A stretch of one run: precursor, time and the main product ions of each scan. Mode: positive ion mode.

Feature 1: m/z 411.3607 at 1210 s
<peaks>
109.1266=5
157.1467=10
163.1911=7
177.1526=7
191.1942=7
203.0852=5
253.2023=11
269.1768=5
271.2579=5
275.1558=12
285.2773=5
383.3620=4
393.3020=100
394.3398=12
</peaks>

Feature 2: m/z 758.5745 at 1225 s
<peaks>
169.9627=4
184.0168=8
188.0677=4
206.0055=100
456.3543=5
530.3564=6
535.5070=6
589.6055=7
603.5542=3
712.8261=2
739.7541=5
740.6837=13
</peaks>

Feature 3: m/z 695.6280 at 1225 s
<peaks>
338.4081=5
366.3100=100
367.3194=11
384.3993=6
394.3545=10
425.4011=21
426.5142=3
453.5388=2
554.5677=2
636.6367=4
659.7413=3
676.6978=11
677.6985=27
</peaks>

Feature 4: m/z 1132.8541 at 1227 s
<peaks>
478.3126=3
496.3411=2
558.4055=4
591.4642=7
609.4118=49
627.4332=100
645.4681=3
983.8102=2
1001.7795=5
1114.8751=19
</peaks>

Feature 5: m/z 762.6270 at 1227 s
<peaks>
183.9973=10
236.0575=3
480.3901=34
481.5045=4
482.4359=34
483.4155=5
498.4281=73
499.4401=8
500.4103=100
501.3904=13
607.6078=4
720.7309=10
743.7607=3
744.7693=14
</peaks>

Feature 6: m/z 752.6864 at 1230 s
<peaks>
380.3407=2
425.4284=15
495.4241=8
717.7097=25
734.1978=2
735.6437=100
736.3830=3
752.6965=6
</peaks>

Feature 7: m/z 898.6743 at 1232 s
<peaks>
232.0683=5
336.1349=100
354.1354=44
720.7614=2
880.7223=17
</peaks>

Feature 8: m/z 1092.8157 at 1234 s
<peaks>
1092.2571=62
1092.9829=100
</peaks>

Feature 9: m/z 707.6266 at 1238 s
<peaks>
184.0290=10
352.3044=8
366.3047=100
367.2397=10
384.2718=5
411.4546=3
425.3616=19
426.3880=3
551.5327=3
552.5822=16
566.5693=3
648.5820=4
688.7392=5
689.6663=15
</peaks>

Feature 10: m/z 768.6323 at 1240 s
<peaks>
144.1015=1
184.0729=20
236.1487=4
274.0679=1
382.2936=1
454.3514=4
472.3632=1
482.3835=5
487.3731=2
500.3936=42
501.3957=1
504.3886=10
736.6070=8
768.6354=100
</peaks>

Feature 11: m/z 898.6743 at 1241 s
<peaks>
232.0246=5
318.0845=2
336.0978=100
354.1011=42
607.4363=7
880.6323=19
881.6761=4
</peaks>

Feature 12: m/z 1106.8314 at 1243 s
<peaks>
1105.8347=14
1106.1267=1
1106.2352=1
1106.3420=1
1106.4503=1
1106.8315=100
1107.2365=1
</peaks>

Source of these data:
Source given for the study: soil microbial community
Instrument: LTQ Orbitrap Velos Pro
Run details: material: arid grassland soil; time: 180 min after wet-up; treatment: rewetting with water to 19% gravimetric water; method: LC-MS/MS positive mode, reversed-phase lipidomics
Data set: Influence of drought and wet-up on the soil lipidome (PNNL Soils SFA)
